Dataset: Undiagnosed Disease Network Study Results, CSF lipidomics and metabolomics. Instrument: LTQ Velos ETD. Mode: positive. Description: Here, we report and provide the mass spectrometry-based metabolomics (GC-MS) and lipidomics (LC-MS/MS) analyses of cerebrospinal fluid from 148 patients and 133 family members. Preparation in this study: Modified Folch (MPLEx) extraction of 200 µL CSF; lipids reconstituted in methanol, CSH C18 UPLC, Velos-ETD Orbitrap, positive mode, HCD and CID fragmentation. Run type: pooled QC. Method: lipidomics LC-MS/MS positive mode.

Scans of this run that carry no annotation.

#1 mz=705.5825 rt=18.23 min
184.0739 (100),
185.0775 (27),
186.0782 (12)

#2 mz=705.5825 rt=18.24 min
183.9981 (100),
185.0075 (32),
186.0119 (11),
686.5851 (4),
687.5880 (13)

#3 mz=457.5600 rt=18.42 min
121.0561 (100),
325.2725 (2),
397.2202 (3),
439.3654 (5)

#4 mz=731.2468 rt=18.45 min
184.0739 (100),
185.0774 (13),
237.0801 (42),
238.0807 (15)

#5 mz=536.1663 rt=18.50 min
147.0661 (14),
149.0453 (42),
167.0559 (4),
221.0851 (13),
223.0645 (10),
225.0435 (3),
239.0960 (3),
281.0521 (100),
299.0626 (59),
326.9668 (12),
341.0190 (16),
344.9774 (14),
359.0300 (9),
415.0381 (48)

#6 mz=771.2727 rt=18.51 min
184.0377 (5),
587.3252 (3),
590.6893 (3),
710.4875 (3),
711.5255 (100),
712.4587 (55),
753.3630 (4)

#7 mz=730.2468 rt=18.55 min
184.0639 (13),
237.0493 (12),
680.5339 (10),
681.1625 (100)

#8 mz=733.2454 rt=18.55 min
184.0715 (100),
185.1274 (4),
237.0916 (4),
238.1529 (3),
239.1040 (3),
682.5651 (2),
683.4595 (12),
684.2521 (93)

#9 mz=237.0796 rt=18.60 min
104.1142 (39),
107.0533 (6),
109.0763 (11),
137.1032 (7),
160.1039 (5),
172.1441 (5),
175.1853 (6),
177.1318 (12),
179.1313 (15),
191.1752 (10),
193.2354 (6),
195.2465 (7),
201.1404 (6),
219.0814 (100)

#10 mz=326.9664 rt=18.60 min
89.0376 (17),
133.0874 (27),
153.1998 (9),
177.1546 (11),
215.1366 (12),
221.2409 (12),
251.0590 (17),
253.2034 (11),
267.0700 (25),
269.1091 (10),
291.2614 (11),
308.3507 (13),
309.1875 (100),
310.2690 (15)

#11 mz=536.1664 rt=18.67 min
147.0662 (15),
149.0454 (42),
167.0560 (4),
221.0852 (13),
223.0645 (9),
225.0440 (3),
239.0957 (3),
281.0522 (100),
299.0627 (57),
326.9669 (12),
341.0189 (16),
344.9775 (14),
359.0297 (9),
415.0382 (45)

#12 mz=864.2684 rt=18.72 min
149.0456 (14),
221.0854 (9),
223.0649 (12),
225.0441 (12),
237.0803 (69),
266.9997 (13),
281.0525 (37),
285.0107 (30),
299.0630 (18),
341.0193 (39),
355.0711 (100),
359.0296 (25),
415.0436 (5),
429.0900 (8)

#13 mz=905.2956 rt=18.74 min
754.7543 (20),
755.6575 (23),
780.7523 (23),
804.7330 (26),
817.1484 (11),
830.6576 (32),
831.6698 (21),
844.3312 (15),
845.5786 (19),
846.5627 (43),
847.5978 (20),
886.5155 (13),
887.7455 (100),
888.6865 (41)

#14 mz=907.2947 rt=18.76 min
504.3212 (19),
606.6213 (11),
625.4305 (28),
780.5109 (15),
787.4310 (10),
804.7015 (11),
846.6364 (100),
847.6812 (45),
848.5740 (13),
851.5280 (31),
864.6802 (10),
877.2528 (11),
889.7407 (11),
898.0965 (13)

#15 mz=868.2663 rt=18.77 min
355.1644 (15),
356.0745 (12),
357.0646 (24),
358.0765 (12),
431.1380 (7),
447.0802 (8),
505.1725 (11),
507.1089 (9),
579.2722 (7),
581.1605 (9),
782.5639 (11),
818.4388 (25),
819.2227 (100),
833.1132 (25)

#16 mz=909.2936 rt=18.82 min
478.4007 (41),
502.5596 (44),
503.7648 (26),
504.4803 (100),
526.3302 (30),
605.4978 (52),
627.4504 (88),
780.7177 (74),
781.6564 (42),
846.5422 (25),
848.6685 (26),
867.5463 (53),
891.5782 (28),
892.8686 (38)

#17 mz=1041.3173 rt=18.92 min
613.3114 (44),
727.6397 (35),
728.5817 (79),
780.4526 (71),
796.8867 (57),
891.4463 (87),
956.6268 (40),
980.7440 (35),
982.7050 (100),
1005.6247 (63),
1010.5248 (46),
1011.6186 (40),
1019.8478 (37),
1022.6895 (57)

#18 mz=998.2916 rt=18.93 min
147.0661 (5),
149.0454 (15),
221.0848 (8),
223.0645 (10),
225.0437 (12),
266.9998 (22),
281.0521 (41),
285.0107 (40),
299.0624 (22),
341.0187 (57),
355.0710 (100),
359.0302 (34),
415.0392 (5),
429.0909 (14)

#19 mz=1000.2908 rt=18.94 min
149.0451 (24),
221.0858 (13),
225.0443 (15),
266.9994 (32),
281.0525 (42),
285.0110 (45),
299.0623 (22),
341.0183 (47),
342.0198 (19),
343.0143 (16),
355.0705 (100),
356.0714 (35),
357.0682 (37),
359.0298 (31)

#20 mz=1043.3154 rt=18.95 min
255.1797 (80),
283.1686 (97),
727.4406 (62),
739.5350 (49),
754.7166 (49),
766.3339 (57),
780.5709 (68),
806.6164 (100),
893.6523 (72),
898.4181 (52),
906.6830 (49),
958.0719 (78),
982.8709 (97),
1025.7097 (81)

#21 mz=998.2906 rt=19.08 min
149.0448 (18),
207.0305 (5),
221.0888 (5),
223.0637 (6),
225.0437 (12),
266.9994 (24),
281.0518 (36),
285.0107 (29),
299.0635 (21),
341.0180 (47),
355.0708 (100),
359.0288 (28),
415.0385 (6),
429.0894 (8)

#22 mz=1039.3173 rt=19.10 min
843.4208 (30),
889.3941 (28),
953.6116 (32),
954.3467 (48),
976.5622 (38),
978.9390 (34),
980.6941 (40),
996.8029 (35),
1007.6749 (26),
1008.3215 (28),
1015.5161 (30),
1020.5557 (62),
1021.6369 (100),
1022.5259 (29)

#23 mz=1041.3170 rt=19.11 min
499.2573 (31),
699.1586 (30),
820.8712 (26),
856.7273 (29),
920.7562 (36),
921.6216 (30),
922.6461 (29),
932.4754 (48),
956.2538 (100),
978.5406 (27),
1010.2684 (34),
1025.0470 (37),
1030.8955 (54),
1031.5861 (26)

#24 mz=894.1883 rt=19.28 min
757.0698 (7),
787.0980 (3),
808.6223 (6),
809.5399 (2),
837.4942 (3),
845.0833 (34),
857.8615 (3),
859.1309 (100),
861.0021 (16),
875.9306 (5),
877.0822 (70),
877.8305 (4)

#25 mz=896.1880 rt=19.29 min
297.0471 (2),
759.0988 (4),
773.1923 (2),
789.1519 (3),
837.7112 (2),
847.1337 (30),
861.1291 (100),
862.9610 (17),
877.5164 (3),
879.0899 (86)

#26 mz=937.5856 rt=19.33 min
146.9816 (2),
313.1218 (5),
319.8279 (2),
369.1829 (9),
391.2268 (7),
557.2095 (11),
579.3824 (100),
613.2709 (40),
669.3339 (43),
823.4632 (5),
879.5352 (9)

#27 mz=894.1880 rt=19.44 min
771.1671 (10),
786.9755 (41),
788.0761 (2),
808.5475 (12),
809.5812 (3),
837.4473 (10),
838.4792 (11),
845.1319 (6),
859.0790 (6),
860.9728 (3),
875.5398 (8),
876.9426 (100),
878.0500 (3)

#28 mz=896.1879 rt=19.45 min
771.8522 (2),
773.0605 (10),
786.9655 (3),
788.4077 (13),
789.1562 (32),
838.4443 (3),
839.6301 (5),
847.0656 (8),
860.9608 (9),
863.0917 (5),
877.4759 (9),
878.3596 (34),
879.0618 (100),
880.2237 (4)

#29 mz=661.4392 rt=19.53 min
493.2518 (25),
549.3147 (85),
605.3776 (100),
661.4396 (47)

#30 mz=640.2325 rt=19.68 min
207.0471 (2),
237.0709 (100),
283.2862 (3),
311.0771 (11),
355.1250 (3),
371.0933 (14),
385.1881 (5),
459.1473 (3),
519.0611 (4),
555.0724 (4),
608.4088 (2),
621.6818 (3),
622.7143 (7),
623.5115 (26)

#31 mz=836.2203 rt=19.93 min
183.9911 (59),
185.0127 (7),
505.1485 (8),
506.5359 (6),
729.1858 (16),
745.1972 (14),
775.5367 (6),
776.5467 (51),
777.5474 (15),
787.1975 (12),
800.3146 (6),
801.2699 (9),
803.1785 (7),
819.0656 (100)

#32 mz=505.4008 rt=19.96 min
281.1070 (8),
282.1849 (5),
283.0829 (9),
411.8290 (5),
417.3246 (8),
431.3518 (6),
445.2842 (9),
447.2378 (12),
448.1089 (5),
470.3377 (7),
476.1629 (10),
487.3020 (43),
488.2523 (24),
496.9579 (100)

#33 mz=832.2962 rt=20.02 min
146.9823 (40),
184.0743 (3),
239.2387 (2),
282.0420 (14),
419.2577 (4),
478.3304 (77),
517.2246 (6),
551.5051 (45),
576.2987 (52),
627.5374 (20),
649.5181 (100),
713.4444 (17),
772.5185 (63),
773.5126 (42)

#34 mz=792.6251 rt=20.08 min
104.1071 (30),
146.9824 (2),
184.0739 (100),
262.2538 (29),
280.2651 (3),
478.3300 (27),
548.3222 (2),
587.5276 (2),
769.2280 (2),
774.5801 (8)

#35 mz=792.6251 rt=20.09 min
184.0540 (15),
262.2246 (18),
478.2431 (56),
479.3271 (6),
612.5571 (36),
614.6779 (8),
630.6551 (17),
651.5615 (32),
664.3223 (6),
733.5488 (32),
734.5948 (43),
756.5929 (8),
774.6167 (100),
775.6767 (6)

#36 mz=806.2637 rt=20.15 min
163.0606 (3),
223.0645 (3),
237.0800 (100),
238.0806 (27),
239.0766 (26),
311.0991 (5),
312.1001 (2),
313.0964 (3)

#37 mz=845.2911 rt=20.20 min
478.2109 (32),
479.3784 (8),
504.4391 (78),
505.3801 (23),
506.4413 (21),
527.7420 (7),
588.3942 (35),
589.4149 (8),
760.7212 (41),
774.6996 (44),
784.6274 (100),
785.6809 (44),
815.8189 (8),
827.7422 (8)

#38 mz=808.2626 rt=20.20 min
163.0602 (3),
184.0742 (3),
223.0657 (2),
237.0800 (100),
238.0806 (47),
239.0765 (65),
240.0780 (13),
241.0724 (6),
264.2681 (2),
311.1001 (4),
313.0962 (5)

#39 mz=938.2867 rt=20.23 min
149.0451 (15),
221.0845 (8),
223.0642 (10),
225.0433 (15),
237.0801 (69),
266.9997 (22),
281.0518 (38),
285.0107 (38),
299.0620 (21),
341.0186 (45),
355.0707 (100),
359.0299 (34),
415.0378 (5),
429.0901 (9)

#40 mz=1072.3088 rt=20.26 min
266.9688 (7),
281.2345 (8),
355.2438 (11),
358.8198 (9),
371.2253 (7),
429.1774 (15),
430.2909 (27),
445.1367 (10),
503.0376 (8),
504.0508 (7),
577.5454 (9),
815.3916 (8),
1037.7157 (14),
1038.3403 (100)

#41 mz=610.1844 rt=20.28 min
147.0661 (5),
149.0454 (14),
221.0851 (32),
239.0959 (9),
266.9999 (12),
281.0522 (20),
285.0107 (20),
299.0626 (12),
326.9666 (3),
344.9778 (3),
355.0710 (100),
400.9859 (16),
415.0383 (10),
418.9969 (4)

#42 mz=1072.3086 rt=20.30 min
267.0695 (11),
280.9826 (5),
355.0692 (23),
371.1364 (43),
429.2277 (25),
445.0436 (8),
503.1154 (52),
642.1622 (5),
813.1099 (4),
816.5635 (10),
1036.9043 (100),
1037.6061 (8)

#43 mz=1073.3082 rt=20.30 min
356.0699 (62),
357.1638 (16),
430.1203 (14),
431.1265 (13),
447.0841 (13),
498.4410 (72),
503.0406 (20),
504.2643 (24),
506.5500 (21),
578.1264 (19),
779.7302 (20),
1024.3970 (14),
1039.3362 (100),
1040.2507 (84)

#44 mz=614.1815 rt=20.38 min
149.0453 (16),
221.0851 (25),
222.0857 (13),
223.0817 (24),
283.0493 (19),
287.0078 (20),
301.0612 (13),
355.0711 (20),
356.0721 (26),
357.0691 (100),
358.0696 (48),
359.0668 (65),
402.9835 (13),
404.9825 (18)

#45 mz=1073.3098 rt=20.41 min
281.0175 (31),
355.0925 (63),
356.0957 (13),
429.0480 (12),
498.3868 (63),
749.6132 (21),
846.7672 (16),
932.4514 (23),
992.5328 (14),
1014.3820 (19),
1016.4586 (37),
1037.2985 (23),
1039.0441 (100),
1042.6675 (27)

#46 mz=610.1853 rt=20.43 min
147.0661 (5),
149.0454 (14),
221.0850 (31),
239.0959 (9),
266.9999 (12),
281.0521 (21),
285.0107 (20),
299.0626 (13),
326.9667 (3),
344.9774 (3),
355.0710 (100),
400.9856 (16),
415.0381 (10),
418.9970 (4)

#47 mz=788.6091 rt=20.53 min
184.0330 (100),
185.0429 (25),
186.0536 (9),
771.5233 (4)

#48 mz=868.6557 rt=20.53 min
146.9824 (70),
184.0738 (11),
266.0631 (10),
504.3441 (50),
506.3604 (38),
526.3316 (100),
578.5244 (12),
600.5092 (28),
625.5142 (38),
649.5085 (8),
724.4958 (14),
749.5109 (15),
783.5710 (24),
808.5675 (20)

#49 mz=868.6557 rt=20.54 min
504.4338 (26),
506.3729 (18),
526.3604 (57),
530.5172 (8),
586.3913 (5),
685.6108 (5),
783.6503 (72),
808.6544 (97),
809.6097 (33),
810.6467 (100),
832.6130 (19),
833.7883 (13),
850.7280 (7),
851.7155 (10)

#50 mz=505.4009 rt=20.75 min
99.9672 (20),
163.0154 (34),
203.9801 (18),
366.0103 (19),
447.2892 (100),
456.8924 (18),
474.9139 (24)

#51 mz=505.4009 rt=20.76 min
386.3755 (8),
403.4296 (6),
444.8966 (17),
445.8341 (9),
447.3182 (82),
459.4116 (7),
461.3114 (7),
469.2586 (9),
475.1065 (8),
487.3939 (60),
488.3955 (36),
491.8504 (6),
496.8052 (100),
497.4354 (47)

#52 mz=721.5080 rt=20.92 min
269.2990 (22),
633.4813 (39),
636.4092 (40),
637.2470 (24),
646.9871 (32),
661.4745 (47),
662.5386 (28),
663.5052 (100),
676.4920 (23),
678.7925 (23),
703.1939 (70),
704.3955 (94),
712.7175 (22),
716.4437 (25)

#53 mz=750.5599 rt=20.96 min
184.0739 (100),
185.0775 (19),
186.0779 (5),
551.3283 (2),
607.3892 (2)

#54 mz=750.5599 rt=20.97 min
165.9989 (4),
184.0238 (100),
185.0948 (12),
186.1171 (6),
625.6046 (15),
626.5182 (25),
663.4937 (21),
687.5701 (2),
690.8640 (3),
732.4687 (5)

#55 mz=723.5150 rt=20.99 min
598.6794 (2),
599.6144 (12),
607.8287 (3),
608.5433 (2),
661.9621 (2),
663.5213 (60),
664.5798 (100),
705.5414 (28),
706.5688 (22)

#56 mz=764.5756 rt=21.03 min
102.1278 (100),
184.0738 (8)

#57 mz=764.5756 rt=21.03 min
184.0553 (51),
185.0588 (24),
186.1673 (22),
378.3812 (64),
387.3245 (25),
404.3699 (52),
583.7355 (100),
584.7000 (38),
601.6328 (24),
623.5098 (20),
663.5211 (75),
706.6237 (21),
746.5962 (73),
747.4674 (64)

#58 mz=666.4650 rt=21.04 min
440.2080 (5),
441.2105 (14),
442.2142 (9),
495.2678 (2),
496.2706 (32),
497.2739 (94),
498.2769 (100),
552.3348 (8),
553.3362 (52),
554.3396 (88),
609.4025 (6),
610.4037 (33)

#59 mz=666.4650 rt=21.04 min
553.3696 (7),
554.3530 (10),
608.5120 (3),
609.5137 (33),
610.3981 (100),
611.0296 (3)

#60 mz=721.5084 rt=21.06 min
185.1735 (44),
186.1455 (69),
241.2847 (41),
341.0944 (71),
351.2161 (35),
395.1541 (33),
470.4189 (34),
505.3998 (45),
547.2045 (54),
577.3715 (55),
591.5540 (100),
593.0487 (41),
639.2891 (45),
682.7976 (42)

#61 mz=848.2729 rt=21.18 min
149.0452 (6),
184.0737 (100),
185.0775 (8),
223.0662 (6),
225.0447 (7),
266.9985 (12),
281.0522 (19),
285.0113 (21),
299.0612 (12),
341.0183 (27),
355.0705 (60),
359.0304 (17),
504.3460 (9),
665.5491 (14)

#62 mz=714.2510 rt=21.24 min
207.0924 (6),
223.0688 (3),
237.0513 (100),
311.1108 (17),
355.0349 (9),
371.0742 (15),
385.1264 (7),
429.1400 (2),
445.1411 (7),
459.0906 (6),
533.1427 (4),
607.2311 (3)

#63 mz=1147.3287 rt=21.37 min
280.9873 (11),
355.2927 (13),
356.2204 (17),
357.1058 (16),
429.1613 (9),
430.0045 (9),
431.0815 (7),
503.1532 (16),
503.9755 (11),
801.7211 (6),
1095.0332 (7),
1111.1346 (14),
1112.1346 (15),
1113.2611 (100)

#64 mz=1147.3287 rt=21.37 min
281.2032 (8),
298.9568 (12),
355.2232 (14),
356.1920 (18),
371.2505 (7),
429.1753 (23),
430.1484 (12),
503.3415 (28),
577.2220 (8),
578.0811 (15),
652.0853 (31),
784.6848 (12),
1111.7007 (42),
1112.4279 (100)

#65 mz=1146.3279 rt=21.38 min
281.2069 (29),
324.9261 (11),
355.0926 (57),
359.0875 (12),
371.2263 (12),
429.0717 (59),
445.1373 (18),
503.1077 (29),
577.3539 (10),
651.1805 (7),
820.7199 (19),
1095.2112 (17),
1110.6815 (86),
1111.4274 (100)

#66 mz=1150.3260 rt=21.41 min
356.2437 (37),
358.1035 (20),
372.2404 (17),
429.3000 (46),
521.2636 (19),
655.2814 (16),
816.9300 (14),
892.6841 (14),
962.5976 (19),
1069.0294 (24),
1092.5898 (22),
1099.1117 (43),
1114.5300 (99),
1115.3706 (100)

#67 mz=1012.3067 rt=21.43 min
149.0454 (19),
221.0854 (11),
223.0644 (11),
225.0437 (13),
237.0800 (70),
266.9997 (23),
281.0518 (45),
285.0105 (38),
299.0623 (26),
341.0188 (57),
355.0708 (100),
359.0295 (36),
415.0373 (8),
429.0908 (12)

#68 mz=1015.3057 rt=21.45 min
355.1506 (15),
357.1084 (11),
429.0899 (20),
430.0938 (26),
431.0960 (26),
432.0716 (16),
503.0847 (23),
504.1751 (24),
505.1228 (26),
506.1034 (22),
964.8007 (10),
965.6478 (42),
966.2949 (100),
980.2011 (36)

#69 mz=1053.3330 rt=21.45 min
711.2853 (7),
768.7136 (11),
803.0414 (12),
890.9008 (9),
952.3099 (9),
963.0720 (6),
964.3765 (7),
967.6988 (23),
985.7656 (10),
1011.2841 (6),
1016.6512 (7),
1017.6207 (10),
1035.8723 (18),
1053.3333 (100)

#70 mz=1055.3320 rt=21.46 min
503.2823 (10),
608.8284 (11),
797.5359 (18),
892.9679 (20),
919.5494 (51),
925.6915 (80),
970.7188 (100),
995.5291 (35),
997.6124 (58),
998.2764 (10),
1019.5623 (11),
1022.1545 (9),
1023.7278 (9),
1037.6196 (24)

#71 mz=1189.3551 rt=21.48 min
795.4748 (27),
798.1365 (78),
810.7671 (31),
816.5940 (26),
827.5456 (26),
852.0702 (70),
1018.9792 (45),
1059.7830 (34),
1063.0530 (42),
1104.7457 (100),
1134.9534 (32),
1145.8932 (42),
1150.7177 (28),
1153.8217 (43)

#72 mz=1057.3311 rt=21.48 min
355.0515 (36),
477.1532 (66),
767.3924 (53),
815.1412 (60),
847.7319 (39),
889.4424 (26),
960.3130 (53),
972.8826 (48),
975.3034 (50),
983.6236 (31),
987.8053 (24),
1018.6190 (36),
1022.7120 (100),
1025.9038 (44)

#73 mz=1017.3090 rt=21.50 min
357.0317 (15),
429.1041 (11),
430.0958 (17),
431.0788 (26),
432.0434 (19),
433.0746 (10),
504.1472 (14),
505.1118 (24),
506.1077 (25),
507.1326 (14),
967.5668 (36),
968.2854 (100),
981.7577 (10),
982.4424 (21)

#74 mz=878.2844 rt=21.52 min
237.0994 (16),
311.1213 (2),
607.1872 (4),
828.3468 (10),
829.2604 (100)

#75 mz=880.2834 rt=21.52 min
163.0610 (5),
207.0687 (2),
223.0646 (3),
237.0801 (100),
238.0807 (26),
239.0767 (23),
311.0989 (6),
313.0965 (2)

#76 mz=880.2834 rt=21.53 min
237.0572 (11),
238.0687 (3),
239.0376 (3),
609.1594 (3),
830.5558 (21),
831.2230 (100)

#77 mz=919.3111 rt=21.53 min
309.3300 (37),
492.4741 (67),
768.7571 (79),
769.7480 (54),
818.7443 (97),
831.0265 (100),
834.0893 (72),
834.8015 (82),
856.6136 (45),
858.8878 (58),
859.6629 (65),
860.8482 (71),
900.6638 (38),
901.7060 (44)

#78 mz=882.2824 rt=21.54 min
163.0610 (5),
207.0691 (3),
223.0641 (4),
237.0800 (100),
238.0806 (44),
239.0766 (57),
240.0778 (11),
241.0723 (4),
311.0992 (5),
312.0994 (4),
313.0961 (5)

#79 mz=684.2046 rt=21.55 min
147.0661 (9),
149.0453 (25),
221.0851 (44),
225.0436 (24),
239.0958 (12),
267.0000 (9),
281.0521 (17),
285.0107 (16),
299.0626 (10),
341.0188 (100),
355.0710 (62),
359.0297 (62),
400.9857 (15),
429.0901 (37)

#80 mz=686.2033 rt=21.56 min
149.0453 (47),
221.0849 (63),
225.0436 (37),
341.0188 (91),
342.0190 (56),
343.0166 (100),
355.0709 (56),
356.0717 (34),
357.0688 (59),
359.0298 (62),
360.0302 (36),
361.0273 (58),
429.0901 (25),
431.0879 (47)

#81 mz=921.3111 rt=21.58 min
492.3406 (12),
506.3932 (15),
621.6555 (39),
819.6391 (27),
833.1007 (15),
835.7508 (25),
851.8130 (11),
860.6533 (100),
861.7791 (27),
862.7929 (32),
863.7308 (24),
865.6340 (28),
887.2003 (22),
903.6668 (41)

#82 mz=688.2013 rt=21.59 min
149.0456 (37),
221.0849 (41),
223.0811 (34),
341.0184 (35),
342.0189 (31),
343.0169 (100),
344.0172 (42),
345.0141 (46),
357.0694 (69),
361.0275 (69),
362.0271 (26),
363.0246 (29),
431.0885 (34),
433.0863 (27)

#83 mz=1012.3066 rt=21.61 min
237.0801 (30),
281.0507 (14),
285.0103 (14),
341.0189 (22),
355.0713 (39),
359.0286 (16),
731.2714 (10),
787.3339 (68),
788.3363 (29),
843.3959 (100),
844.4001 (55),
899.4583 (79),
900.4653 (51),
955.5242 (13)

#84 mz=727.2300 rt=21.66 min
136.8885 (54),
171.0040 (39),
238.9971 (38),
242.1544 (48),
305.1840 (39),
310.9390 (39),
320.0480 (45),
343.0662 (39),
393.4668 (41),
423.7638 (53),
425.4463 (39),
440.7798 (46),
682.0013 (41),
710.4843 (100)

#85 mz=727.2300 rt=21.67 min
563.6154 (27),
564.6732 (31),
602.5740 (84),
642.6138 (32),
667.4339 (62),
669.3396 (51),
683.4110 (69),
684.6051 (68),
691.6632 (26),
692.9947 (30),
708.9297 (60),
709.7855 (78),
710.7079 (100),
719.2348 (29)

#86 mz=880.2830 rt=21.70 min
163.0610 (4),
223.0646 (3),
237.0800 (100),
238.0804 (25),
239.0765 (20),
311.0985 (4)

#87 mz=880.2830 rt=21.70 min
237.0576 (12),
238.0994 (3),
239.1115 (3),
609.2347 (2),
820.5108 (4),
830.5342 (21),
831.2517 (100),
862.4711 (2)

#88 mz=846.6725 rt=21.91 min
146.9822 (11),
184.0737 (35),
191.8150 (5),
201.8451 (5),
215.0889 (5),
221.0848 (5),
260.0298 (5),
283.2649 (15),
309.2793 (14),
477.1254 (6),
504.3466 (100),
506.3630 (35),
669.9413 (7),
804.9768 (5)

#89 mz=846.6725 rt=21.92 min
504.3032 (100),
506.3408 (26),
684.1227 (16),
684.9963 (17),
757.9867 (23),
759.0430 (27),
786.6085 (11),
787.5597 (42),
788.6173 (75),
810.5469 (37),
811.7735 (11),
817.0068 (14),
828.6865 (15),
829.6049 (15)

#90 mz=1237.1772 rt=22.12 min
1013.1215 (3),
1027.1534 (6),
1100.3188 (6),
1101.2012 (38),
1114.5023 (7),
1115.2709 (26),
1131.2330 (4),
1188.3662 (15),
1189.1624 (100),
1202.2529 (12),
1203.2084 (70),
1205.0873 (27),
1221.1310 (22),
1221.9060 (3)

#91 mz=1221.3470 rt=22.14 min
355.0767 (25),
371.1084 (8),
372.3723 (8),
415.0722 (7),
429.9553 (33),
431.0021 (21),
503.2724 (18),
505.3024 (20),
576.7132 (9),
946.4072 (8),
948.8793 (7),
1170.1799 (10),
1186.6167 (84),
1187.3278 (100)
